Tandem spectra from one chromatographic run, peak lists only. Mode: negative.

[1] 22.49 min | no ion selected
906.2000	65
902.3000	65
889.6000	65
879.3000	65
846.2000	64
844.4000	67
833.4000	65
816.9000	65
793.8000	65
786.0000	100
783.8000	64
781.2000	65
777.3000	65
774.7000	64
770.7000	65
764.6000	65
755.4000	65
738.8000	65
737.7000	64
732.4000	65

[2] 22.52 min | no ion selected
907.0000	99
894.4000	99
884.0000	100
877.6000	99
867.6000	99
862.2000	99
861.0000	99
858.4000	99
835.6000	100
821.6000	99
798.6000	99
786.0000	100
783.3000	99
775.7000	99
742.6000	100
729.8000	99
727.2000	99
723.6000	99
722.2000	99
710.5000	100

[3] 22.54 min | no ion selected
918.3000	99
911.9000	100
907.4000	99
888.9000	100
867.0000	99
853.3000	99
849.5000	100
836.8000	100
826.4000	99
823.8000	99
809.9000	99
794.6000	100
787.0000	100
770.5000	99
764.1000	99
747.4000	100
724.5000	99
715.4000	100
711.8000	100
705.1000	99

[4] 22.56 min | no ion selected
907.9000	76
887.7000	75
868.4000	100
860.8000	76
844.2000	76
837.8000	75
837.1000	78
831.4000	75
814.9000	76
812.3000	75
808.6000	75
798.3000	75
786.4000	75
782.8000	75
775.4000	75
762.8000	76
758.9000	75
746.2000	75
719.3000	75
704.0000	75

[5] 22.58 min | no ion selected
902.7000	89
892.8000	89
889.0000	89
878.6000	89
872.2000	89
859.6000	89
848.1000	90
826.7000	89
812.0000	90
810.2000	89
797.1000	89
793.3000	89
786.9000	100
784.3000	89
754.8000	89
748.4000	89
740.7000	89
738.3000	89
716.8000	89
701.2000	89

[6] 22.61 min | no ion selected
906.4000	99
900.0000	99
883.3000	98
876.9000	99
874.4000	98
864.3000	98
861.6000	98
846.5000	98
831.0000	98
829.8000	98
801.9000	98
790.2000	100
789.1000	98
782.6000	98
765.0000	98
739.6000	98
735.7000	98
729.2000	98
719.1000	98
712.7000	98

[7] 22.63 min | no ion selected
911.4000	99
905.0000	99
902.6000	99
898.7000	99
878.4000	99
855.5000	99
849.1000	99
840.1000	100
836.4000	99
832.5000	99
823.5000	99
819.9000	99
776.5000	99
757.6000	99
753.5000	99
747.1000	99
744.6000	99
737.0000	99
724.1000	99
721.5000	99

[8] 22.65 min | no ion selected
906.4000	99
896.3000	99
883.3000	99
876.9000	99
857.9000	99
843.8000	99
841.4000	99
810.8000	99
808.3000	100
791.8000	99
781.5000	99
779.0000	99
752.1000	99
749.5000	99
742.0000	99
731.8000	99
719.0000	99
712.8000	99
709.0000	99
702.4000	99

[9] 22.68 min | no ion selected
917.7000	92
911.3000	92
908.6000	92
865.2000	92
862.7000	92
860.4000	92
848.7000	92
846.2000	92
832.2000	92
809.1000	92
792.7000	93
790.0000	92
787.6000	100
786.2000	92
770.8000	92
767.1000	92
753.2000	92
730.3000	95
717.7000	92
700.8000	92

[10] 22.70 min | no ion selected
913.6000	76
912.4000	76
889.6000	76
880.5000	76
873.0000	76
867.7000	76
843.7000	76
833.5000	76
827.0000	76
820.7000	77
818.1000	76
797.6000	76
788.7000	100
774.7000	76
751.7000	76
728.8000	76
726.3000	76
722.4000	76
718.7000	76
709.7000	76

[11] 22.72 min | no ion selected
886.8000	75
884.4000	74
878.0000	75
871.5000	74
867.9000	75
861.4000	74
854.9000	75
848.8000	75
839.6000	75
823.2000	75
819.3000	74
816.6000	74
815.6000	74
810.2000	74
802.9000	74
792.6000	74
788.1000	100
776.0000	74
757.0000	74
707.2000	74

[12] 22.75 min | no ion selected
918.9000	96
916.4000	96
906.0000	96
895.8000	96
889.5000	96
833.5000	96
820.9000	97
804.1000	96
795.1000	96
793.9000	100
787.4000	96
778.6000	96
774.8000	96
765.6000	96
764.7000	99
745.4000	96
725.1000	97
712.4000	96
703.2000	96
702.0000	96

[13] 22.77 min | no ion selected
907.3000	99
888.2000	99
885.4000	99
875.3000	100
861.4000	99
844.9000	99
838.4000	99
825.8000	100
815.5000	100
812.9000	99
806.5000	99
805.3000	99
800.1000	99
799.0000	99
789.0000	100
776.0000	99
766.0000	99
750.5000	99
746.9000	99
743.0000	99

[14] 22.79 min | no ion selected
909.7000	99
880.3000	99
872.7000	99
860.2000	99
856.2000	99
849.8000	99
834.4000	99
830.6000	99
817.7000	100
796.1000	99
785.9000	99
770.6000	99
757.7000	99
744.9000	99
738.6000	99
734.7000	99
732.0000	99
728.3000	99
725.7000	99
719.3000	99

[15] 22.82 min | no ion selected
916.7000	96
911.5000	96
901.4000	96
897.7000	96
888.5000	96
835.2000	96
831.4000	96
824.9000	96
818.4000	100
809.5000	96
756.2000	96
752.4000	96
745.9000	96
730.6000	96
726.9000	96
723.0000	96
717.7000	96
716.6000	96
714.0000	96
706.6000	96

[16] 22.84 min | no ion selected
906.4000	90
888.8000	90
875.9000	91
859.3000	90
840.2000	91
837.4000	90
827.3000	90
813.2000	91
797.9000	90
796.8000	90
783.9000	90
781.3000	90
777.8000	90
774.9000	90
773.9000	90
767.3000	90
764.8000	90
751.9000	90
734.3000	90
718.5000	100

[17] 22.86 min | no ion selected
916.5000	100
903.7000	100
893.6000	99
887.1000	99
878.2000	100
874.5000	99
868.0000	99
861.8000	99
848.8000	99
808.2000	99
801.9000	99
799.3000	100
785.4000	99
782.8000	100
779.1000	99
768.7000	100
730.4000	100
729.3000	99
723.9000	99
722.8000	99

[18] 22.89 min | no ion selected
919.0000	99
915.2000	99
896.1000	99
865.5000	99
859.2000	99
846.5000	100
842.6000	99
829.9000	100
817.0000	99
804.2000	99
797.8000	99
784.0000	99
766.3000	99
757.2000	99
740.6000	100
731.5000	99
727.7000	99
718.7000	99
711.3000	99
708.6000	99

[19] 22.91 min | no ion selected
916.3000	73
900.9000	73
894.5000	73
876.9000	73
867.8000	73
860.4000	73
847.5000	73
841.4000	91
838.6000	73
832.1000	73
830.8000	73
814.5000	73
801.8000	74
795.3000	73
768.5000	73
760.1000	100
755.9000	73
743.1000	73
736.7000	73
712.6000	73

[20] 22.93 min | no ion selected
917.9000	100
911.4000	100
905.0000	99
898.8000	99
892.2000	99
888.5000	100
885.9000	99
855.4000	99
832.4000	99
826.0000	99
819.8000	99
777.5000	99
771.1000	99
769.9000	99
763.6000	99
757.5000	100
728.0000	99
724.0000	99
715.1000	99
711.4000	100

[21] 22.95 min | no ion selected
916.5000	87
890.9000	88
866.7000	88
860.2000	88
844.9000	87
843.8000	87
837.3000	87
828.4000	88
824.7000	88
812.0000	88
808.2000	87
805.5000	87
804.3000	87
801.0000	100
781.4000	87
774.9000	87
764.9000	88
752.0000	87
741.9000	87
712.8000	88

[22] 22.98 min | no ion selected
901.3000	99
884.7000	100
878.4000	100
868.3000	99
859.3000	100
828.9000	100
826.2000	99
822.4000	100
796.9000	100
793.2000	99
784.0000	100
766.3000	99
763.8000	99
761.1000	99
743.4000	100
730.8000	99
720.4000	100
711.4000	99
705.1000	100
701.4000	100

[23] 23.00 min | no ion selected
919.2000	69
914.1000	100
906.5000	70
902.8000	69
896.3000	69
890.1000	69
872.3000	69
840.3000	69
833.8000	69
827.6000	69
801.8000	69
781.7000	69
777.8000	70
771.4000	69
765.2000	69
748.4000	69
739.4000	69
719.2000	69
715.4000	69
708.9000	69

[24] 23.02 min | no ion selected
907.7000	99
897.6000	99
862.0000	100
859.3000	99
855.5000	99
836.2000	100
829.8000	100
819.8000	99
799.7000	99
795.8000	99
776.5000	99
766.4000	99
757.3000	99
751.0000	99
749.8000	99
740.9000	99
737.2000	99
726.8000	99
720.6000	99
704.0000	100

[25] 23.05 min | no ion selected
909.0000	65
883.6000	65
876.1000	65
872.3000	93
862.0000	64
853.1000	65
830.2000	65
817.6000	65
813.7000	65
804.7000	65
801.1000	65
788.4000	100
767.8000	65
758.9000	64
757.8000	64
755.3000	65
751.4000	65
745.0000	65
736.0000	65
725.9000	65

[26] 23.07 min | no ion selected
911.8000	79
900.7000	79
887.8000	78
877.7000	78
871.3000	78
868.7000	78
862.3000	78
815.3000	79
809.0000	78
802.8000	78
796.6000	100
782.4000	78
777.1000	79
759.5000	79
756.8000	79
753.0000	78
740.5000	79
736.5000	78
727.6000	78
711.1000	79

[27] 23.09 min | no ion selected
869.2000	65
866.8000	65
853.9000	65
850.3000	65
843.8000	65
837.4000	65
831.1000	65
824.6000	65
814.5000	88
813.4000	65
788.4000	98
777.6000	65
760.5000	100
754.9000	65
751.1000	65
742.1000	65
738.5000	65
734.6000	65
709.0000	65
702.6000	65

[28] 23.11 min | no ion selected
918.0000	59
910.4000	59
901.6000	59
884.0000	59
877.5000	59
861.2000	59
848.5000	59
845.7000	59
838.2000	59
835.8000	59
833.2000	60
811.8000	59
799.1000	59
795.4000	59
788.8000	59
788.2000	100
775.3000	62
757.0000	59
733.0000	59
707.6000	59

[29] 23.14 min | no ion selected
915.4000	99
912.7000	99
906.3000	99
892.8000	99
891.5000	99
876.2000	99
865.9000	99
860.6000	99
849.4000	99
846.9000	99
843.1000	99
813.9000	99
803.7000	99
797.4000	99
787.0000	99
780.6000	100
755.2000	99
741.4000	99
712.0000	99
708.3000	99

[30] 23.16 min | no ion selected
898.1000	59
881.5000	59
874.0000	59
857.6000	59
851.0000	59
831.9000	59
815.5000	59
795.1000	59
789.3000	100
765.7000	59
753.0000	59
749.1000	60
742.6000	59
736.4000	59
727.2000	59
719.7000	59
717.0000	59
713.3000	59
710.7000	59
709.6000	59

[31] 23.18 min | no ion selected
915.9000	61
891.9000	61
866.3000	61
862.4000	61
849.9000	61
835.8000	61
823.1000	61
816.8000	61
806.5000	61
800.3000	61
789.3000	100
784.7000	61
774.7000	61
768.3000	61
767.1000	61
751.8000	61
750.7000	61
727.7000	61
721.5000	61
704.8000	61

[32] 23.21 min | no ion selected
910.0000	74
854.1000	74
831.2000	74
819.9000	74
818.4000	74
814.6000	74
805.6000	74
802.1000	74
799.2000	74
791.7000	74
781.7000	74
768.8000	75
768.1000	100
752.4000	74
743.3000	74
735.8000	74
726.8000	74
712.8000	74
702.8000	74
701.6000	74

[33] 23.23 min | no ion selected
918.0000	80
911.7000	80
899.0000	80
895.2000	80
886.2000	80
882.5000	80
878.5000	80
862.2000	80
860.2000	90
823.9000	80
799.7000	80
770.7000	80
757.9000	80
754.3000	80
750.4000	80
744.0000	80
741.5000	80
737.7000	80
711.5000	100
708.3000	80

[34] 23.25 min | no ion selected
919.8000	99
917.3000	99
909.8000	100
900.9000	99
897.2000	99
860.5000	99
847.9000	99
843.9000	99
837.6000	99
831.4000	99
805.7000	99
804.5000	99
798.1000	99
791.7000	99
789.2000	100
785.5000	100
781.6000	100
769.1000	99
731.1000	99
702.8000	99

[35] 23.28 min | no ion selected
914.4000	63
898.9000	63
895.5000	62
891.6000	62
885.2000	62
877.1000	67
869.6000	62
846.7000	62
845.6000	62
829.1000	63
824.4000	79
819.7000	100
803.7000	62
783.5000	62
773.2000	62
767.9000	62
766.8000	63
754.1000	62
727.4000	62
704.4000	63

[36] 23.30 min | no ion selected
913.1000	100
893.2000	99
886.6000	99
883.1000	99
876.5000	98
870.2000	99
867.7000	99
860.2000	98
853.7000	99
818.1000	98
814.2000	98
807.8000	98
797.7000	98
791.4000	99
785.1000	98
759.3000	99
742.8000	99
722.6000	99
713.5000	99
706.1000	98

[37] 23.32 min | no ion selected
911.1000	100
894.6000	100
888.2000	99
885.7000	100
865.4000	99
856.2000	99
838.7000	99
823.3000	99
819.6000	100
815.7000	100
809.3000	100
806.7000	100
786.5000	100
776.2000	100
753.2000	99
746.8000	100
740.6000	100
711.2000	100
707.3000	99
703.9000	99

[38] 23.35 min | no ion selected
913.5000	99
912.6000	99
890.7000	99
889.6000	99
870.5000	100
866.5000	100
853.9000	99
843.6000	100
810.5000	99
807.9000	99
804.1000	100
795.1000	99
778.7000	100
765.8000	99
755.6000	100
742.8000	99
732.7000	99
725.1000	99
718.8000	100
702.2000	99

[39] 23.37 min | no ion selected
901.2000	100
894.6000	99
890.9000	99
878.0000	99
875.6000	100
871.9000	100
869.1000	100
855.5000	99
845.2000	99
815.9000	99
805.7000	99
793.1000	100
773.9000	99
772.7000	100
756.2000	99
743.6000	99
737.0000	99
726.9000	99
717.8000	100
714.3000	99

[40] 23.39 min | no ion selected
902.8000	99
892.5000	100
886.2000	99
873.5000	100
869.5000	100
860.6000	99
846.7000	99
814.7000	100
798.3000	100
797.1000	99
790.7000	99
767.8000	100
761.4000	100
754.9000	99
752.4000	100
748.7000	99
744.7000	99
734.6000	99
719.3000	100
718.2000	100

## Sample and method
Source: Homo sapiens
Preparation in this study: Folch lipid extraction of cell pellets with EquiSPLASH and ceramide internal standards; LC-MS/MS on Agilent 6490 QQQ with precursor and neutral loss scans (MS+, MS-, NL87, NL141, P184, P241-P369, P264).
Run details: strain: hMEC FL2; method: NL87 scan; material: mammary epithelial stem-like cells
Title: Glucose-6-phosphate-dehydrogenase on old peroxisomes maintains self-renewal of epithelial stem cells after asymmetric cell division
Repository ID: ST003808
